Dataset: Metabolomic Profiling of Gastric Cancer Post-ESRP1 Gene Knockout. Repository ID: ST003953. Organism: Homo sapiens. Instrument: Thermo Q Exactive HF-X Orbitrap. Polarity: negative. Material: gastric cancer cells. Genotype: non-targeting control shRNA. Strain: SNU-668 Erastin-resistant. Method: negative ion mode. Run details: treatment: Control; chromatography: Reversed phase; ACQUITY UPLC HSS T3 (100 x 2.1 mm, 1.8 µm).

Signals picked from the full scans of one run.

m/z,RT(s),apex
747.565,398,1.9e6
134.896,398,9.8e5
850.489,398,6.6e5
795.494,398,4.2e5
797.492,398,3.3e5
473.282,398,1.6e6
742.538,398,1.2e6
444.105,398,1.2e6
446.102,398,1.1e6
402.163,398,6.7e5
877.507,398,4.5e5
448.099,398,3.8e5
866.464,398,3.0e5
374.221,399,2.9e6
687.543,399,1.5e6
764.555,399,1.1e6
283.264,399,2.9e5
803.562,399,1.4e6
402.243,399,3.9e5
749.570,399,2.8e5
819.550,400,1.6e6
740.537,400,5.2e5
860.518,400,4.8e5
852.489,400,5.6e5
192.066,400,5.5e5
261.137,400,3.4e5
879.507,400,2.8e5
824.473,401,4.3e5
145.050,401,3.8e5
834.503,401,3.4e5
80.988,401,5.1e5
146.974,401,4.5e5
776.544,402,2.5e6
826.472,402,3.6e5
129.975,402,3.7e6
851.492,402,5.5e5
202.108,402,4.7e5
222.085,402,3.9e5
611.311,402,3.8e5
165.055,402,3.7e5
498.227,402,3.4e5
199.815,402,3.3e5
487.305,403,1.7e6
401.240,403,1.4e6
828.575,403,7.9e5
190.054,403,5.1e5
180.972,403,2.9e5
825.476,403,2.8e5
514.323,403,1.9e6
818.546,403,1.1e6
716.523,403,9.3e5
158.967,403,4.3e5
153.903,403,3.3e5
173.081,403,3.3e5
75.008,403,2.8e5
132.867,403,3.0e6
165.018,403,6.3e5
845.565,403,5.0e5
115.925,403,3.7e5
307.204,403,3.5e5
878.508,403,3.1e5
197.862,405,6.4e5
750.528,405,4.6e5
165.978,405,3.5e5
144.066,405,3.1e5
115.914,405,2.8e5
303.145,405,2.8e5
146.958,406,6.1e5
158.967,406,5.0e5
740.499,406,7.0e5
115.915,407,3.7e5
115.924,407,4.2e5
100.913,407,2.9e5
221.081,408,2.1e6
132.899,408,2.1e6
97.930,408,6.1e5
179.946,408,3.3e5
99.019,408,2.9e5
115.039,408,2.9e5
126.030,408,6.5e5
285.243,408,2.9e5
182.988,409,6.3e5
447.281,410,3.6e5
373.746,410,3.0e5
146.958,410,6.5e5
158.981,410,4.8e5
161.849,410,3.2e5
171.065,410,3.0e5
173.842,410,2.8e5
134.896,411,9.9e5
187.977,411,4.7e5
173.925,411,3.3e5
82.978,411,2.9e5
117.928,412,2.5e6
117.018,412,3.8e5
199.815,412,3.5e5
116.951,412,2.9e5
465.303,412,6.3e5
311.974,412,3.6e5
98.948,412,3.2e5
